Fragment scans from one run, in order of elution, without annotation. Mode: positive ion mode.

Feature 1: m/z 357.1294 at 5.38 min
95.019:438 95.025:744 95.031:632 119.078:489 136.047:999 151.064:601 157.094:560 165.058:683 229.093:418 243.056:530

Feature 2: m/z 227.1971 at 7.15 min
100.081:115 123.033:999 147.957:788 209.075:596

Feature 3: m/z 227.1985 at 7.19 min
96.050:250 96.056:624 96.062:697 96.068:416 96.074:166 126.959:583 151.110:999 172.984:416 192.933:572 193.048:468

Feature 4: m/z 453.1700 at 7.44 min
105.072:659 171.110:670 187.146:637 215.170:604 231.126:670 245.000:999 245.040:362 270.985:571 277.210:406 399.234:538

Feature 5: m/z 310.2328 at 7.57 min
133.981:999 161.068:891 183.919:230 215.842:553 258.074:138

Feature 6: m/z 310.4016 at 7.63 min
95.031:338 95.038:876 95.044:999 95.050:645 95.056:246 95.062:154 110.065:645 181.224:169 201.044:630 270.014:415

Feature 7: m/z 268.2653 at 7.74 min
103.057:433 110.105:133 127.052:999 136.077:810 154.084:677 169.957:178 189.954:721

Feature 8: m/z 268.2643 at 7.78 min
104.117:80 181.105:999

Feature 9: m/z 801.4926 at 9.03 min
191.014:999 415.228:970 621.031:942

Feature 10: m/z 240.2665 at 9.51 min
105.072:819 113.957:765 117.069:712 118.026:946 118.040:999 128.071:786 137.101:733 168.099:680 193.048:670 206.092:733

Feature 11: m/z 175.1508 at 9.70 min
111.288:999

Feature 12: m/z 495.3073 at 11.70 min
109.101:757 161.124:999 173.009:582 213.014:650 223.105:524 257.146:562 259.075:524 309.160:601 327.159:611 344.064:844

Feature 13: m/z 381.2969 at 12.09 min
158.979:999 176.072:884 179.034:720 207.123:901 324.339:197 341.230:410 360.332:197

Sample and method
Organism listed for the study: Fungi
Mass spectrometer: micrOTOF
Preparation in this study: Crude extracts of fungal pure cultures analysed by UPLC-HR-ESI-MS/MS on a micrOTOF instrument.
Material: crude extract of pure culture
Setting: root endosphere of plants, Europe
Method: UPLC-HR-ESI-MS/MS micrOTOF
Project: Metabolomics-based chemotaxonomy of root endophytic fungi - UPLC-HR-ESI-MS/MS dataset
Keywords: Endophytes, Fungi
Accession: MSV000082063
